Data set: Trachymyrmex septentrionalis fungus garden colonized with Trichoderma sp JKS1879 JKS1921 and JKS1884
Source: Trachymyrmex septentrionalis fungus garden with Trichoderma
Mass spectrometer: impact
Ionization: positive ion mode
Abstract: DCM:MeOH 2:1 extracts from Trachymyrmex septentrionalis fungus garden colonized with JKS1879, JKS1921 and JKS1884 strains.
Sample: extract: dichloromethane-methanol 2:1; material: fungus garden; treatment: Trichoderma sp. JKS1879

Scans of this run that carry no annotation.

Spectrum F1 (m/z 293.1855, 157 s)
strong (>30%): 202.1084
medium (5-30%): 102.0965 123.1202 145.0512 203.1097 249.1190
weak (<5%): 95.0921 99.0429 104.1019 118.0572 147.0582 150.0604 158.0672 167.1078 173.1386 178.0584 180.0432 207.0725 228.1202 231.1351 235.0677 236.0417 247.0543

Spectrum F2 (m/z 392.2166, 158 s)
strong (>30%): 279.1387
medium (5-30%): 95.0901 97.0729 98.0666 119.0558 120.0860 134.1038 136.0791 141.0981 149.0238 154.0670 156.1051 166.0882 169.1061 182.0883 183.0678 183.1119 183.1361 185.1660 193.0568 194.0813 200.1360 211.1398 220.0977 227.1491 231.1173 233.1337 237.1286 250.1596 258.0282 277.1192 280.1318 312.0688 323.0684 326.1754 375.2622

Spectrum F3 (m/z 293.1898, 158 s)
strong (>30%): 102.0975 202.1096
medium (5-30%): 95.0946 123.1186 131.0926 145.0569 284.1831 291.1595
weak (<5%): 115.0824 127.0379 132.0477 135.1245 136.0813 152.0748 154.1396 157.1121 163.0719 169.1367 175.1121 187.1393 199.0510 199.1067 201.1002 203.0833 209.1211 215.1422 217.0182 228.1235 230.0204 237.1079 242.1404 249.1183 265.1058 269.1262 275.0385 277.0039

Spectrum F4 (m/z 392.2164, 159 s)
strong (>30%): 120.0853 279.1340
medium (5-30%): 118.0730 136.0809 146.0682 165.0596 166.0894 172.0756 173.1293 182.0814 183.1159 198.0501 201.1269 205.9895 220.0935 231.1189 249.1621 280.1348 284.0675 368.1172
weak (<5%): 116.0758 116.9782 123.0380 173.0943 183.1513 185.1678 186.0586 217.0540 226.9945 248.0611 261.1279 276.1370 277.1192 281.1570 285.1390 287.0593

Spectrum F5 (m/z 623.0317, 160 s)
strong (>30%): 477.9880 540.0060 558.0165 623.0321
medium (5-30%): 287.9471 289.9454 331.9545 351.9601 373.9632 393.9701 413.9772 415.9727 455.9868 457.9831 475.9925 541.0072
weak (<5%): 125.9957 204.9746 269.9379 290.9246 291.9392 329.9592 333.9482 349.9642 353.9568 395.9659 478.9845 559.0196

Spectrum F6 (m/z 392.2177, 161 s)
strong (>30%): 279.1331
medium (5-30%): 120.0857 136.0778 166.0907 182.0847 183.1145 183.1503 201.1256 220.1007 233.1297 280.1376 392.2129
weak (<5%): 116.0726 133.1111 165.0436 167.0934 169.0721 173.0282 185.1813 188.0983 189.1264 199.0811 211.1447 214.1077 220.0614 229.1483 237.1207 274.1091 276.1307 307.1096

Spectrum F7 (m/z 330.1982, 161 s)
strong (>30%): 116.0755 166.0632 185.1663 213.1617 217.1575 237.1359 261.1358 279.1455 284.0928
medium (5-30%): 110.0750 120.0828 123.0838 131.0851 132.1048 157.0956 164.0363 169.1350 183.1522 186.1161 186.1682 209.1392 213.1259 215.1408 223.1588 229.1516 231.1692 233.1384 238.1372 243.1384 243.1703 251.1468 252.1590 268.1858 269.1552 287.1860 328.1854

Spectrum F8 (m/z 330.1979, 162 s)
strong (>30%): 110.0769 116.0734 157.0988 166.0655 171.1491 233.1405 237.1345 243.1707 261.1359 279.1441
medium (5-30%): 138.0727 147.1224 156.0785 164.1258 173.1294 176.1262 185.0915 185.1672 186.1710 199.1459 209.1412 210.1433 213.1231 215.1366 217.1558 220.0620 220.1119 221.1117 231.1721 238.1366 251.1512 262.1345 280.1536 284.0966 285.0935 330.1940

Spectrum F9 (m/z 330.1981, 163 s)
strong (>30%): 110.0765 166.0644 237.1345 261.1344 279.1442
medium (5-30%): 116.0760 138.0707 157.0980 171.1509 173.1312 185.1652 209.1399 213.1229 220.1101 233.1407 234.1413 238.1379 243.1712 251.1513 262.1378 284.0891
weak (<5%): 167.1216 183.1572 185.0947 195.1179 199.1488 201.1276 205.1467 215.1414 223.1561 231.1680 239.1345 244.1729 265.1340 267.1940 287.1809

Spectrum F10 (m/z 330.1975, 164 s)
strong (>30%): 110.0761 166.0638 237.1356 261.1355
medium (5-30%): 116.0756 138.0695 171.1501 173.1308 209.1414 213.1252 220.1071 223.1559 229.1564 233.1383 234.1454 238.1388 251.1508 262.1358 279.1443
weak (<5%): 111.0795 167.0658 185.1679 205.1464 210.1419 221.1126 231.1726 243.1694 280.1473 287.1898 320.2083

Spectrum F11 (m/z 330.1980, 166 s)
strong (>30%): 110.0766 166.0640 233.1407 237.1355 261.1343
medium (5-30%): 116.0752 138.0697 164.1187 167.0652 171.1516 173.1308 185.1643 199.1454 209.1419 213.1232 220.1096 223.1539 231.1716 238.1391 251.1503 279.1447 284.0939
weak (<5%): 116.1107 126.0587 148.0535 176.1195 195.1161 221.1096 229.1560 234.1410 262.1394 280.1495 287.1857

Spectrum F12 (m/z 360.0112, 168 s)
strong (>30%): 200.1409
medium (5-30%): 120.0865 129.1051 133.1057 141.1012 143.1232 155.1174 157.0956 158.0862 166.0910 169.1315 171.1156 171.1399 183.1201 185.1571 188.0713 189.1246 190.1242 199.1864 201.1256 211.1168 213.1290 217.1374 222.0457 229.1246 257.1247 270.0820 272.1036 279.1574 283.0741 325.1791 326.1493 342.1987
weak (<5%): 149.0664 219.1029 247.1219

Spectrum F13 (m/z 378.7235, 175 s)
strong (>30%): 213.1253 237.1358 261.1349 350.2174 376.1973
medium (5-30%): 110.0750 116.0758 166.0637 167.1230 214.1583 220.1090 233.1408 238.1473 251.1514 262.1308 279.1456 294.1834 310.1717 332.2117 334.1895 351.2235 360.2034 377.2026
weak (<5%): 120.0870 136.0805 138.0692 178.1324 195.1145 211.1435 214.1231 239.1406 280.1461 331.1724 376.1561

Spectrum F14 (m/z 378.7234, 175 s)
strong (>30%): 213.1253 237.1346 261.1349 350.2170 376.1962
medium (5-30%): 110.0759 116.0746 166.0638 209.1420 214.1270 220.1101 233.1409 234.1413 238.1404 251.1529 262.1366 279.1441 294.1786 334.1902 351.2219 377.2024
weak (<5%): 120.0851 139.0685 195.1140 205.1462 210.1439 221.1099 223.1556 268.1275

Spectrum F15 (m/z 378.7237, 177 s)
strong (>30%): 110.0749 213.1240 237.1341 261.1341 279.1493 350.2172 351.2179 376.1997
medium (5-30%): 116.0728 120.0857 126.0604 138.0679 149.1004 152.0634 166.0633 178.1321 188.0722 193.1430 195.1144 204.0689 205.0599 214.1293 220.1089 233.1396 233.1670 238.1395 251.1516 259.0868 262.1410 269.1825 287.1865 294.1830 310.1754 332.2276 362.1832 377.1935

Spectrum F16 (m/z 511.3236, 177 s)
strong (>30%): 155.1211 183.1151 268.1654 339.2022
medium (5-30%): 171.1141 213.1213 222.0783 242.1474 254.1510 269.1675 311.2072 340.2061 424.2537 511.3260
weak (<5%): 155.0975 156.1260 157.1003 169.0973 173.1289 175.1152 240.0947 240.1681 241.1716 244.1632 270.1499 327.2051 329.2228

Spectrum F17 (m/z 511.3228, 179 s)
strong (>30%): 155.1202 183.1147 222.0781 268.1666 339.2036
medium (5-30%): 136.0829 173.1319 178.0543 213.1255 234.1132 242.1526 250.0712 269.1662 340.2062 424.2525 451.2110 509.2188 511.3226
weak (<5%): 182.1206 197.1309 207.0565 222.0465 223.0863 228.1278 233.0593 239.0890 244.1715 254.1550 268.1140 270.1458 311.2090 354.1148 396.2556 425.2663 452.2148 493.3134

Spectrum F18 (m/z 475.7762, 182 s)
strong (>30%): 213.1236
medium (5-30%): 110.0742 120.0848 126.0608 195.1135 214.1270 233.1658 262.1186 310.1765 391.2313 403.2352 431.2341
weak (<5%): 167.1174 198.1268 200.1027 214.1616 215.1285 216.0875 247.1263 251.0974 268.1307 311.1976 334.1860 363.2390 419.2760

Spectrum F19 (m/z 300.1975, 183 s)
strong (>30%): 102.0958 123.1198 202.1085 216.1256
medium (5-30%): 105.0731 107.0911 111.0851 119.0499 120.0840 124.0413 128.1110 129.1047 133.0663 135.0837 141.0566 143.1232 151.0737 152.1427 153.0951 154.0957 159.0667 161.1348 163.0716 179.0728 183.1087 187.1430 189.0632 193.1377 197.1261 201.1349 203.1277 205.1246 217.1339 217.1505 263.1666 269.1605

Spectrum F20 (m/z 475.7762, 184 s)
strong (>30%): 213.1245
medium (5-30%): 110.0762 116.0759 117.0791 120.0856 126.0594 167.1202 187.1456 195.1139 199.1143 199.1707 214.1260 233.1639 242.1445 247.1229 262.1212 272.1009 310.1775 311.1887 363.2372 364.0948 391.2401 431.2384
weak (<5%): 117.0238 126.0959 129.1041 150.0639 234.1786 249.1185 261.1541 273.1074 274.2120 279.1520 294.1908 332.0894 376.1915

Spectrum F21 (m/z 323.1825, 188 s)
strong (>30%): 323.1826
medium (5-30%): 159.0667 321.1251 321.1632
weak (<5%): 102.0985 105.0819 109.0709 111.0459 113.0314 123.1204 129.0701 133.1011 137.0646 138.1060 147.1135 159.1150 161.0571 169.0904 171.0621 173.1001 175.0343 175.0831 176.0664 176.1017 177.0099 187.1581 202.1081 204.1385 211.1559 226.0547 246.1434 247.1219 278.2095 279.1123 286.1609 299.1467

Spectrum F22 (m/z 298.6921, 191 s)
strong (>30%): 155.1212 183.1152 221.0842 263.1655 268.1652
medium (5-30%): 113.0993 131.0905 135.0827 137.0621 147.0856 149.0962 151.0770 161.0941 169.0886 171.1141 175.0802 175.1171 177.0911 189.0885 199.1488 202.1096 203.0696 203.1137 203.1452 207.1008 209.1291 214.1257 217.1608 221.0586 223.1476 245.1106 248.1394 254.1502 263.1252 269.1707 281.1761

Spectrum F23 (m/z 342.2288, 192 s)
strong (>30%): 97.0672 105.0735 123.0850 127.0434 136.0871 144.9218 147.0827 149.0615 151.0774 161.1001 163.0750 165.0543 165.0959 167.0762 181.0852 183.1169 185.1306 185.1670 189.0922 191.1497 196.0320 198.9639 199.0908 217.1300 222.1169 227.1457 243.1683 246.1548 263.1629 266.1335 297.0805 297.1083 298.1003 305.1447 323.1801 340.1959

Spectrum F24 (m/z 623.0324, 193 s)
strong (>30%): 477.9887 540.0046 623.0317
medium (5-30%): 289.9432 331.9526 351.9591 353.9540 393.9684 413.9773 415.9721 455.9861 457.9835 475.9935 541.0085 558.0159
weak (<5%): 269.9367 287.9466 290.9257 373.9625 395.9659 478.9908 559.0216

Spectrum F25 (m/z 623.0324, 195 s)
strong (>30%): 477.9886 540.0057 558.0162 623.0326
medium (5-30%): 289.9441 331.9534 351.9586 393.9698 413.9756 415.9728 455.9879 457.9794 475.9929 541.0102
weak (<5%): 269.9367 287.9487 290.9277 329.9570 333.9469 353.9539 373.9627 395.9665 478.9851

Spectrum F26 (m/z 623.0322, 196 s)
strong (>30%): 477.9884 540.0055 558.0167 623.0317
medium (5-30%): 289.9434 331.9525 351.9592 393.9702 395.9640 413.9764 415.9724 455.9859 457.9822 475.9934 478.9824 541.0094
weak (<5%): 287.9501 291.9404 329.9576 333.9506 353.9564 559.0203

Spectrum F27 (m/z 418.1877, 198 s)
strong (>30%): 151.0792 185.1673 188.0728 263.1644
medium (5-30%): 113.1015 118.0677 119.0887 120.0182 120.0791 121.0051 121.1067 123.1209 129.0687 133.0715 133.1053 135.0462 137.0620 149.0620 150.0654 159.0943 169.0863 174.0562 175.0697 181.0857 187.0827 189.0741 189.0888 193.0871 199.1526 203.1439 205.0996 228.0898 245.1547 264.1722 281.1734 301.1514

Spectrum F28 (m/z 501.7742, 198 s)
strong (>30%): 171.1141 213.1244 310.1762
medium (5-30%): 110.0766 116.0759 126.0591 181.0936 195.1162 199.1070 214.1286 251.1502 278.1524 311.1773 359.2047 382.1837 426.2137 451.2463 479.2350 495.2757
weak (<5%): 98.0677 153.1048 167.1206 172.1163 263.1487 296.1528 342.1732 360.2111 373.1685 383.1907 427.2090 452.2393 467.2788 480.2436 496.2734

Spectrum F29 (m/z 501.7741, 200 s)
strong (>30%): 171.1137 213.1241 310.1755
medium (5-30%): 110.0761 116.0744 120.0856 195.1136 199.1083 214.1255 223.1560 285.1337 311.1810 342.1827 359.2063 382.1903 383.1869 426.2129 451.2407 479.2440 495.2706
weak (<5%): 102.0968 126.0567 138.0715 167.1222 172.1160 201.1236 205.0925 211.1438 278.1468 279.1436 295.1249 313.1313 314.1986 398.2126 467.2794 496.2755

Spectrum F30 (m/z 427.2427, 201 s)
strong (>30%): 130.0528 147.0803 151.0781 165.0576 169.0890 245.1537 263.1639 281.1756
medium (5-30%): 109.0704 113.1014 123.1212 127.1165 129.0750 133.0679 135.0457 137.0622 149.0638 152.0845 153.0555 161.0608 163.0777 165.0917 167.0710 175.0794 181.0899 185.0970 185.1320 189.0923 193.0863 199.1484 217.1587 227.1447 235.1693 246.1559 264.1676 268.0962

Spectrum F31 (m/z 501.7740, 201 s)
strong (>30%): 171.1161 213.1246 310.1763
medium (5-30%): 110.0748 116.0742 136.0794 138.0590 153.1040 167.1202 187.1449 195.1131 199.1095 214.1270 218.1305 261.1453 263.1370 268.1142 278.1482 295.1209 296.1556 311.1840 331.1949 342.1839 359.2045 382.1831 426.2120 451.2499 479.2307 480.2383 495.2765
weak (<5%): 195.1507 211.1498 250.1577 251.1493 310.1387 408.2162

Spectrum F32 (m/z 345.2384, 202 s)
strong (>30%): 114.1317 120.0845
medium (5-30%): 115.1356 173.1270 175.1201 185.1051 233.1629 234.1669 261.1595 271.1754 282.1810 288.2031 343.2079
weak (<5%): 110.0744 111.0815 123.0819 147.1256 210.1208 237.1217 239.1464 264.1670 343.1404

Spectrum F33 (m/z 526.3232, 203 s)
strong (>30%): 184.0916 185.0992 186.1057 213.1236
medium (5-30%): 127.0361 173.1326 230.0997 484.2810 485.2803
weak (<5%): 116.0746 126.0273 201.1212 229.0821 283.1847 466.2757

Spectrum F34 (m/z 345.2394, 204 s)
strong (>30%): 114.1320
medium (5-30%): 115.1351 120.0848 121.0877 175.1217 185.1037 233.1661 271.1726 288.2022
weak (<5%): 142.0891 146.1218 227.1761 234.1662 261.1590

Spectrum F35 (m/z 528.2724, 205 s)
strong (>30%): 184.0918 185.1003
medium (5-30%): 116.0739 127.0366 173.1318 186.1052 213.1230 214.1270 484.2834 485.2890
weak (<5%): 107.0539 126.0275 159.0947 174.1347 195.1153 201.1214 229.0874 229.1566 283.1898 286.1418 407.2038 425.2067

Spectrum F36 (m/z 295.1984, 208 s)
strong (>30%): 242.1547 295.1974
medium (5-30%): 130.0691 144.0868 146.0631 148.0786 159.0714 160.0772 161.0828 165.0779 172.0782 178.0863 186.0960 202.1127 214.1612 224.1467 243.1579 260.1625 261.1737 278.1796
weak (<5%): 99.1086 132.0838 137.0649 147.0737 156.0878 158.0969 165.0562 170.1077 173.1337 177.0871 179.0968 190.0873 210.1198

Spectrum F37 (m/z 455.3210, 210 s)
strong (>30%): 199.1810 227.1766
medium (5-30%): 107.0876 116.0743 183.1488 193.0081 200.1851 229.1270 229.1556 331.2126 341.2645
weak (<5%): 109.1041 110.0755 126.0575 131.0726 143.0893 145.0987 171.1878 184.0836 193.1196 201.1279 203.1082 204.0160 209.1213 230.1580 232.0253 245.1888 247.0857 256.0973 260.0773 260.1353 272.1298 313.0835 342.2439 375.1440 423.2087

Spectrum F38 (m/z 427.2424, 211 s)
strong (>30%): 151.0786 165.0572 169.0881 263.1637 281.1776
medium (5-30%): 107.0538 113.1020 123.0835 123.1268 130.0553 133.0666 141.0607 146.0971 147.0812 149.0609 161.0943 163.0748 164.0376 170.0921 176.0790 183.1205 199.1450 203.1408 217.1608 221.1591 223.1390 227.1364 235.1631 245.1538 264.1667 267.1113 268.1193 295.1107 410.2650 425.2032 425.2489

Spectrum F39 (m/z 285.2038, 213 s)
strong (>30%): 285.2031
medium (5-30%): 95.0547 95.0938 100.0793 107.0532 129.0781 147.0749 151.0780 171.0140 175.0636 177.0915 178.0521 185.0707 186.0802 193.1635 202.1068 209.1414 215.0384 216.1060 224.0763 227.1303 241.0941 242.2922 249.1494 273.0801 280.1074
weak (<5%): 110.0580 128.0729 145.0195 146.0804 155.0862 170.1150 223.0078

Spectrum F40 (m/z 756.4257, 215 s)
strong (>30%): 270.1453 355.1970 440.2493
medium (5-30%): 199.1089 271.1482 356.2002 441.2516 653.3630
weak (<5%): 242.1510 299.1699
